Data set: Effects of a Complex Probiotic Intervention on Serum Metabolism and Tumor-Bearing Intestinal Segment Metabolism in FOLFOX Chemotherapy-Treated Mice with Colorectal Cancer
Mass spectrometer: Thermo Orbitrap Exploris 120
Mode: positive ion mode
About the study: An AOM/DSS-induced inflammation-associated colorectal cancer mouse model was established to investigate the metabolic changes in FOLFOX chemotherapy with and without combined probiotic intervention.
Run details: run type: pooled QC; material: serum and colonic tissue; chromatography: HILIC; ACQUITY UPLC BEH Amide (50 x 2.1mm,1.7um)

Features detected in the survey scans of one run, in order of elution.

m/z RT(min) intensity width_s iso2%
146.165 3.22 3.0e6 9 -
104.071 3.22 2.3e6 3 -
207.097 3.22 1.8e6 3 -
165.051 3.22 1.7e6 14 -
241.155 3.22 1.5e6 10 -
132.102 3.22 1.4e6 10 -
140.002 3.22 9.4e5 14 -
181.028 3.22 8.5e5 14 -
294.181 3.22 5.6e5 3 -
283.009 3.22 5.2e5 3 -
332.031 3.22 5.1e5 8 -
127.097 3.22 5.1e5 9 -
225.207 3.22 4.5e5 9 -
274.274 3.22 4.4e5 9 -
172.072 3.22 4.1e5 3 -
516.314 3.22 3.3e5 3 -
189.087 3.22 3.0e5 3 -
200.176 3.22 2.7e5 8 -
167.048 3.22 2.4e5 14 -
100.076 3.22 2.4e5 11 -
230.186 3.23 2.9e6 4 -
83.060 3.23 2.2e6 12 -
109.076 3.23 1.5e6 6 -
160.108 3.23 8.7e5 4 -
97.076 3.23 7.8e5 8 -
245.161 3.23 7.4e5 4 -
216.123 3.23 6.9e5 3 -
245.149 3.23 4.6e5 7 -
162.899 3.23 4.5e5 13 -
84.081 3.23 3.9e5 9 -
260.944 3.23 3.0e5 4 -
147.076 3.25 3.2e6 4 -
160.901 3.25 2.6e6 14 -
74.096 3.25 1.2e6 11 -
145.108 3.25 1.1e6 8 -
171.149 3.25 9.8e5 9 -
144.982 3.25 8.3e5 7 -
127.123 3.25 5.1e5 12 -
271.912 3.25 5.1e5 3 -
222.988 3.25 4.9e5 3 -
229.155 3.25 3.4e5 9 -
136.062 3.25 3.3e5 7 -
99.092 3.25 3.3e5 14 -
74.071 3.25 2.7e5 10 -
140.118 3.25 2.5e5 7 -
215.139 3.26 6.4e5 8 -
320.164 3.26 6.3e5 3 -
129.066 3.26 4.6e5 4 -
88.112 3.26 4.0e5 9 -
152.071 3.26 3.3e5 8 -
114.055 3.26 2.4e5 7 -
88.076 3.26 2.4e5 6 -
103.050 3.27 3.7e6 3 -
114.066 3.27 1.5e6 12 -
72.081 3.27 1.4e6 8 -
258.145 3.27 1.2e6 3 -
128.071 3.27 1.2e6 5 -
89.107 3.27 1.0e6 8 -
213.123 3.27 9.4e5 5 -
292.175 3.27 8.1e5 3 -
314.171 3.27 6.3e5 3 -
178.107 3.27 4.3e5 4 -
671.384 3.27 3.8e5 3 -
310.176 3.27 3.5e5 6 -
312.192 3.27 2.4e5 4 -
153.991 3.28 1.7e6 2 -
92.016 3.28 1.1e6 3 -
182.092 3.28 9.6e5 3 -
257.124 3.28 9.5e5 3 -
177.087 3.28 8.4e5 3 -
78.956 3.28 7.6e5 6 -
357.224 3.28 5.4e5 4 -
156.077 3.28 5.3e5 3 -
203.150 3.28 4.7e5 6 -
269.161 3.28 4.4e5 8 -
86.060 3.28 4.3e5 2 -
270.121 3.28 4.0e5 3 -
231.145 3.28 3.5e5 2 -
331.209 3.28 3.4e5 4 -
326.207 3.28 2.8e5 5 -
157.083 3.28 2.8e5 3 -
147.113 3.28 2.7e5 4 -
375.199 3.28 2.5e5 7 -
262.176 3.28 2.5e5 2 -
144.927 3.29 1.8e6 3 -
188.128 3.29 8.6e5 3 -
203.139 3.29 8.5e5 2 -
122.071 3.29 3.8e5 3 -
279.975 3.30 3.2e6 3 -
345.947 3.30 3.1e6 3 -
256.014 3.30 3.0e6 3 -
361.979 3.30 2.3e6 3 -
291.021 3.30 1.6e6 3 -
385.940 3.30 1.4e6 2 -
174.011 3.30 1.2e6 3 -
239.983 3.30 8.1e5 3 -
144.048 3.30 5.1e5 6 -
405.968 3.30 4.5e5 4 -
120.966 3.30 3.5e5 5 -
210.956 3.31 3.4e6 6 -
